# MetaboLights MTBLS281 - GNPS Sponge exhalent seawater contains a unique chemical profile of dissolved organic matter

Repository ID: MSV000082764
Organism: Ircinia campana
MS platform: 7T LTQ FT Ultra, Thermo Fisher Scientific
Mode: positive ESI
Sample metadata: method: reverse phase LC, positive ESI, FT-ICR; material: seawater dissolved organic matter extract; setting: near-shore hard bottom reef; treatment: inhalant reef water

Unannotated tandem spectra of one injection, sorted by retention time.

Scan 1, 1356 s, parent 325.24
#|ProductMz|Abund
1|269.159|100
2|307.116|90
3|221.112|33
4|239.137|31
5|268.171|17
6|289.128|10
7|308.068|7
8|263.225|6
9|293.247|6
10|295.057|4
11|212.980|4

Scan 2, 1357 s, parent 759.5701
#|ProductMz|Abund
1|741.467|100
2|729.343|66
3|678.717|59
4|742.066|50
5|714.398|36
6|513.353|30
7|415.717|27
8|677.534|25
9|227.215|24
10|551.740|17
11|697.010|16
12|387.312|15
13|451.378|14
14|370.070|14
15|641.370|14
16|243.031|14
17|631.036|14
18|428.200|11
19|477.197|11
20|723.959|9
21|376.193|9
22|417.356|8
23|643.527|8
24|538.204|7
25|740.942|7
26|702.210|6
27|743.460|6

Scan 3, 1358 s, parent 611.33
#|ProductMz|Abund
1|592.994|100
2|367.069|17
3|594.304|16
4|403.943|15
5|580.103|14
6|565.034|13
7|550.315|12
8|574.443|9
9|278.921|9
10|566.164|9
11|245.120|8
12|568.282|8
13|549.161|8
14|505.447|8
15|485.524|8
16|569.302|7
17|440.079|7
18|551.139|7
19|584.249|7
20|602.092|6
21|527.182|6
22|575.759|6
23|332.914|5
24|494.499|4
25|335.370|4
26|531.162|4
27|396.257|4

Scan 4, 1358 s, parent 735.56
#|ProductMz|Abund
1|717.059|100
2|699.314|42
3|718.481|28
4|357.136|22
5|629.228|20
6|604.214|16
7|707.228|15
8|693.384|15
9|663.434|15
10|675.249|15
11|521.496|15
12|376.163|14
13|691.337|13
14|277.005|12
15|469.255|11
16|705.202|10
17|674.423|10
18|651.317|10
19|609.069|9
20|326.028|8
21|381.084|7
22|680.999|7
23|399.204|7
24|427.191|7
25|535.535|6
26|411.255|6
27|389.363|6
28|441.200|6
29|339.944|5

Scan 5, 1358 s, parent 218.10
#|ProductMz|Abund
1|200.021|100
2|167.943|70
3|186.098|43
4|126.034|29
5|190.062|21
6|176.070|20
7|181.961|15
8|176.967|14
9|137.958|13
10|200.908|11
11|158.088|7
12|171.930|6
13|161.111|5
14|140.919|5
15|175.125|5
16|159.171|4
17|109.987|4

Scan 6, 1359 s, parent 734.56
#|ProductMz|Abund
1|715.999|100
2|690.116|57
3|415.180|51
4|716.704|49
5|699.083|33
6|725.059|31
7|404.444|25
8|597.066|25
9|686.341|20
10|688.819|19
11|717.367|18
12|456.753|18
13|684.620|17
14|581.283|16
15|252.115|15
16|718.499|15
17|700.286|14
18|680.426|14
19|599.285|11
20|607.252|11
21|358.113|11
22|612.253|10
23|443.366|7
24|626.365|7
25|310.118|6
26|367.107|6

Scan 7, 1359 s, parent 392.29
#|ProductMz|Abund
1|374.101|100
2|375.032|27
3|148.924|17
4|346.152|17
5|334.329|17
6|356.186|14
7|310.210|11
8|260.842|10
9|286.089|10
10|292.219|9
11|347.166|9
12|382.680|8
13|279.150|8
14|150.004|8
15|304.160|8
16|332.364|8
17|357.015|8
18|167.904|8
19|337.094|8
20|360.889|7
21|321.940|5
22|280.023|5
23|247.890|5
24|318.321|4
25|252.165|4
26|364.197|4
27|347.970|4

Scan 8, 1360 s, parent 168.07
#|ProductMz|Abund
1|125.966|100
2|149.912|33
3|137.886|25
4|123.877|21
5|140.156|20
6|97.915|9
7|126.854|8
8|124.901|6
9|151.081|5
10|109.016|5
11|96.080|5

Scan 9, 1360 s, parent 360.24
#|ProductMz|Abund
1|342.115|100
2|343.186|27
3|314.132|19
4|316.167|15
5|119.056|15
6|332.174|14
7|317.325|13
8|300.289|11
9|341.271|11
10|319.223|11
11|324.119|9
12|240.107|9
13|203.130|8
14|345.349|7
15|314.947|7
16|246.172|6
17|291.319|5
18|303.235|5
19|326.148|5
20|208.257|5
21|235.014|5
22|185.195|5
23|297.155|5
24|301.108|5
25|215.131|4
26|277.979|4
27|330.103|4
28|274.150|4
29|325.192|4
30|285.351|4
31|262.054|4
32|272.017|4

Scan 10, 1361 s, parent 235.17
#|ProductMz|Abund
1|217.072|100
2|189.074|69
3|179.070|58
4|218.078|14
5|199.131|13
6|193.078|10
7|161.145|9
8|174.986|9
9|191.109|8
10|192.122|7
11|149.146|6
12|153.071|6
13|205.026|5
14|207.023|5
15|165.194|5
16|135.041|4
17|193.932|4

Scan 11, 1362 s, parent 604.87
#|ProductMz|Abund
1|587.258|100
2|586.222|51
3|544.447|20
4|569.369|16
5|540.974|15
6|534.389|14
7|559.171|14
8|431.476|13
9|542.286|12
10|543.261|11
11|473.042|10
12|574.326|10
13|211.221|10
14|468.342|10
15|550.078|9
16|518.390|8
17|459.468|8
18|448.389|8
19|558.344|8
20|530.201|7
21|561.033|7
22|516.475|7
23|545.362|6
24|444.813|6
25|227.063|6
26|446.362|5
27|478.491|5
28|567.527|5
29|307.912|5
30|387.121|5
31|526.786|5
32|568.560|5
33|505.030|5
34|492.286|5
35|402.118|5
36|560.334|5

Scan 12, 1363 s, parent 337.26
#|ProductMz|Abund
1|319.076|100
2|320.183|20
3|301.303|13
4|275.149|11
5|290.970|9
6|307.125|8
7|304.995|7
8|309.227|7
9|293.039|7
10|276.330|7
11|277.212|6
12|273.223|6
13|178.964|5
14|220.884|5
15|292.052|4
16|278.098|4
17|318.397|4
18|337.262|4
19|184.855|4

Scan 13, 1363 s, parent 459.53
#|ProductMz|Abund
1|441.035|100
2|442.208|26
3|413.214|25
4|414.095|15
5|415.115|12
6|416.007|11
7|428.788|8
8|422.984|8
9|430.270|8
10|412.013|8
11|331.126|6
12|451.080|5
13|359.128|5
14|443.721|4
15|395.148|4

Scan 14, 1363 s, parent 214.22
#|ProductMz|Abund
1|130.073|100
2|158.031|32
3|196.030|31
4|172.887|14
5|172.060|11
6|168.152|8
7|197.137|6
8|186.078|6
9|84.965|5

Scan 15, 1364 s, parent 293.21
#|ProductMz|Abund
1|275.067|100
2|219.104|25
3|247.031|19
4|276.106|11
5|265.220|10
6|249.077|9
7|233.123|7
8|257.051|7
9|251.128|6
10|165.105|6
11|248.137|5
12|229.219|5
13|263.175|4
14|147.164|4
15|211.091|4
16|237.090|4

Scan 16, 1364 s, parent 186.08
#|ProductMz|Abund
1|167.972|100
2|143.878|26
3|125.943|22
4|130.013|9
5|139.994|6
6|137.947|6
7|126.991|5

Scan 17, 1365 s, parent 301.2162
#|ProductMz|Abund
1|283.062|100
2|241.194|20
3|255.120|19
4|284.102|17
5|257.184|9
6|273.141|9
7|226.191|8
8|265.272|8
9|245.083|7
10|259.038|7
11|231.165|7
12|271.130|6
13|256.267|6
14|258.084|5
15|151.153|5
16|259.946|4
17|215.105|4

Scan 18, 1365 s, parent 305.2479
#|ProductMz|Abund
1|287.137|100
2|288.222|14
3|259.165|13
4|262.216|10
5|260.098|9
6|269.164|9
7|245.104|8
8|261.183|7
9|199.203|7
10|277.077|6
11|246.142|6
12|275.153|5
13|244.125|5
14|231.128|5
15|233.150|5

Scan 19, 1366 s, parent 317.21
#|ProductMz|Abund
1|299.098|100
2|271.074|15
3|281.138|14
4|273.187|12
5|289.291|9
6|160.894|8
7|239.057|7
8|243.018|7
9|191.196|7
10|200.922|6
11|253.155|6
12|215.038|6
13|302.026|5
14|275.060|5
15|193.208|4
16|285.192|4

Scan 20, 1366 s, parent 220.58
#|ProductMz|Abund
1|202.013|100
2|203.049|80
3|204.054|31
4|178.065|22
5|192.095|22
6|177.084|20
7|193.134|17
8|162.157|14
9|175.068|14
10|176.061|14
11|173.942|11
12|178.934|11
13|205.086|8
14|163.020|8
15|147.145|7
16|124.081|7
17|130.883|7
18|165.168|7
19|126.146|6
20|205.992|5
21|191.124|5
22|121.901|5
23|160.174|5
24|136.042|5
25|190.195|4
26|151.185|4

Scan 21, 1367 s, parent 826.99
#|ProductMz|Abund
1|808.329|100
2|791.388|48
3|809.178|28
4|457.311|20
5|697.120|18
6|780.479|18
7|797.451|18
8|377.420|17
9|790.817|16
10|765.189|16
11|402.241|15
12|795.257|14
13|662.973|13
14|795.808|12
15|436.342|11
16|782.176|10
17|794.542|10
18|727.870|9
19|331.206|9
20|746.199|9
21|680.454|9
22|737.337|9
23|597.877|8
24|796.602|7
25|383.367|7
26|645.626|7
27|615.048|6
28|766.289|4

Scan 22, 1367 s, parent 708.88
#|ProductMz|Abund
1|691.221|100
2|690.137|43
3|653.791|29
4|672.324|28
5|663.068|25
6|543.233|20
7|665.449|20
8|687.732|20
9|600.981|19
10|259.012|18
11|679.369|17
12|226.223|17
13|462.973|16
14|301.142|15
15|647.518|15
16|611.015|14
17|678.158|13
18|561.313|13
19|592.595|11
20|659.308|11
21|602.480|11
22|567.134|11
23|401.141|10
24|646.336|10
25|651.246|9
26|633.347|9
27|455.263|9
28|295.145|9
29|499.536|9
30|593.122|8
31|664.366|8
32|427.289|8
33|539.207|7
34|329.285|6
35|432.167|6
36|548.284|6

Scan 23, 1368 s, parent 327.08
#|ProductMz|Abund
1|309.079|100
2|232.947|62
3|215.053|58
4|308.196|25
5|291.077|21
6|152.959|20
7|229.104|17
8|227.931|12
9|281.232|12
10|251.090|11
11|295.287|10
12|267.129|9
13|270.109|8
14|230.184|8
15|269.066|8
16|299.344|7
17|286.169|6
18|152.056|5
19|253.142|5
20|214.107|5
21|170.918|5
22|273.145|5
23|292.335|4

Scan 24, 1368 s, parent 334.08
#|ProductMz|Abund
1|334.081|100
2|316.103|12
3|315.149|7
4|288.124|3
5|306.266|3
6|287.131|3
7|230.023|1
8|317.249|1
9|271.922|1
10|276.226|1
11|289.071|1
12|218.850|1
13|304.210|1
14|290.290|1
15|270.173|1
16|291.130|1
17|232.124|1
18|256.233|1
19|292.127|1
20|165.938|1
21|213.046|1
22|299.071|1
23|233.003|1
24|177.103|1
25|162.976|1
26|246.091|1
27|275.237|1
28|215.054|1
29|273.034|1
30|218.122|1
31|244.154|1
32|285.260|1
33|257.251|1
34|187.169|1
35|144.033|1

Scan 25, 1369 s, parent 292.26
#|ProductMz|Abund
1|219.199|100
2|274.127|40
3|275.139|12
4|246.129|11
5|250.205|6
6|264.174|5
7|166.152|5
8|248.123|4

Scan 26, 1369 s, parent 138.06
#|ProductMz|Abund
1|95.942|100
2|96.925|68
3|120.980|32
4|109.933|31
5|120.056|27
6|110.964|12
7|69.002|10
8|93.997|6
9|92.913|4

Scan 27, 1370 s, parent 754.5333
#|ProductMz|Abund
1|695.322|100
2|571.486|19
3|736.203|18
4|674.422|7
5|725.043|7
6|718.288|6
7|690.845|5
8|745.359|5
9|737.178|5
10|655.392|4
11|666.738|4
12|722.430|4

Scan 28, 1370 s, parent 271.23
#|ProductMz|Abund
1|253.078|100
2|225.146|26
3|242.998|25
4|254.131|20
5|229.113|18
6|235.131|13
7|228.190|9
8|239.041|9
9|171.068|8
10|197.007|8
11|211.119|8
12|213.088|8
13|212.174|6
14|241.159|6
15|215.215|5
16|227.245|5
17|250.880|5
18|208.939|5
19|244.223|5
20|191.246|5
21|94.856|5
22|179.076|4
23|187.108|4
24|172.853|4
25|169.151|4

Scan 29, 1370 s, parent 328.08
#|ProductMz|Abund
1|310.107|100
2|309.238|28
3|234.159|27
4|215.949|26
5|282.212|20
6|292.054|20
7|297.200|19
8|228.992|18
9|215.040|18
10|233.089|16
11|310.913|15
12|298.294|14
13|270.001|13
14|154.062|11
15|230.205|10
16|171.895|8
17|283.043|7
18|284.227|7
19|300.043|6
20|149.862|5
21|252.105|5
22|254.907|5
23|272.191|4
24|269.285|4
25|196.107|4
26|170.149|4
27|296.077|4

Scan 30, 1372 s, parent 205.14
#|ProductMz|Abund
1|187.013|100
2|190.082|77
3|177.096|35
4|163.112|32
5|168.988|21
6|187.989|20
7|126.956|20
8|159.119|19
9|189.043|17
10|163.997|11
11|126.097|8
12|161.143|8
13|144.922|6
14|133.042|5

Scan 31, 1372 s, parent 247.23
#|ProductMz|Abund
1|229.113|100
2|230.037|24
3|205.206|17
4|201.073|14
5|219.083|13
6|187.152|12
7|107.027|12
8|202.061|8
9|124.109|8
10|217.147|7
11|203.249|6
12|177.014|5
13|216.082|5
14|206.108|5
15|211.108|5
16|173.110|4
17|238.097|4

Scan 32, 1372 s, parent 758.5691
#|ProductMz|Abund
1|741.007|100
2|740.318|84
3|714.196|49
4|699.545|36
5|425.487|27
6|698.540|27
7|737.490|27
8|726.873|24
9|711.513|22
10|700.714|22
11|712.889|21
12|541.219|19
13|742.307|18
14|426.245|17
15|364.396|15
16|466.059|15
17|508.156|12
18|643.230|12
19|500.702|11
20|634.445|11
21|490.080|11
22|741.532|11
23|686.948|10
24|715.716|10
25|630.699|7
26|708.442|7
27|412.205|7
28|626.215|7
29|553.949|6
30|353.118|5

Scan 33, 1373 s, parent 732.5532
#|ProductMz|Abund
1|652.412|100
2|714.379|99
3|686.162|87
4|624.015|73
5|660.613|60
6|549.508|54
7|586.328|48
8|696.249|40
9|334.343|35
10|476.264|35
11|390.977|30
12|479.667|29
13|606.283|28
14|591.685|26
15|715.098|26
16|411.254|26
17|494.551|24
18|347.265|23
19|559.062|22
20|412.180|21
21|267.090|18
22|530.047|17
23|478.457|16
24|713.642|15
25|464.459|13
26|281.193|12
27|406.280|12
28|550.291|12
29|688.358|11
30|548.026|10
31|627.167|7
32|668.750|6
33|213.167|5
34|608.083|4
35|532.833|4

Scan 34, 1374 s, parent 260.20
#|ProductMz|Abund
1|204.132|100
2|242.090|23
3|242.965|6
4|217.245|4
5|214.179|4

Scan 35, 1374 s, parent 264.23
#|ProductMz|Abund
1|205.201|100
2|246.086|89
3|218.217|13
4|247.226|12
5|222.196|11
6|95.076|11
7|220.192|10
8|135.094|9
9|109.034|8
10|219.266|8
11|148.916|8
12|191.237|8
13|236.113|8
14|182.131|7
15|223.149|6
16|168.124|4
17|194.180|4

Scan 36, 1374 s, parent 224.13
#|ProductMz|Abund
1|206.075|100
2|182.883|78
3|165.018|54
4|178.063|31
5|182.152|23
6|179.008|19
7|192.016|18
8|180.071|17
9|206.896|17
10|196.100|12
11|180.961|10
12|164.043|10
13|166.196|9
14|189.150|8
15|121.008|8
16|150.052|8
17|168.021|8
18|139.085|6
19|193.154|6
20|194.036|6
21|97.997|4

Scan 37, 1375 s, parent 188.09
#|ProductMz|Abund
1|170.057|100
2|125.933|74
3|145.946|19
4|170.982|12
5|160.091|10
6|148.179|8
7|143.927|7
8|83.932|7
9|129.156|6
10|159.120|6
11|142.129|6
12|84.869|5

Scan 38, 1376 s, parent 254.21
#|ProductMz|Abund
1|236.128|100
2|245.180|15
3|218.106|15
4|211.991|14
5|208.196|14
6|237.079|11
7|194.121|10
8|209.134|10
9|195.003|9
10|233.840|8
11|213.128|6
12|224.130|6
13|180.088|6
14|198.150|6
15|130.070|6
16|211.120|6
17|225.819|5
18|222.262|5
19|181.962|5
20|142.145|5
21|192.068|4
22|192.908|4
23|219.076|4
24|227.133|4

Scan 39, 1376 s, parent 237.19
#|ProductMz|Abund
1|218.998|100
2|191.096|21
3|208.977|19
4|194.979|18
5|180.963|15
6|177.174|10
7|196.073|9
8|220.152|9
9|124.873|8
10|178.017|8
11|192.063|6
12|193.044|6
13|178.993|5
14|165.058|5

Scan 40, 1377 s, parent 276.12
#|ProductMz|Abund
1|258.115|100
2|230.252|33
3|248.129|24
4|257.223|22
5|259.092|20
6|216.168|14
7|220.133|12
8|232.040|12
9|231.226|10
10|234.265|9
11|205.994|9
12|190.119|8
13|233.229|8
14|184.057|7
15|205.114|6
16|147.944|6
17|202.064|6
18|176.864|5
19|204.146|5
20|138.125|5
21|167.917|5
22|240.145|5
23|242.289|5
24|160.027|4
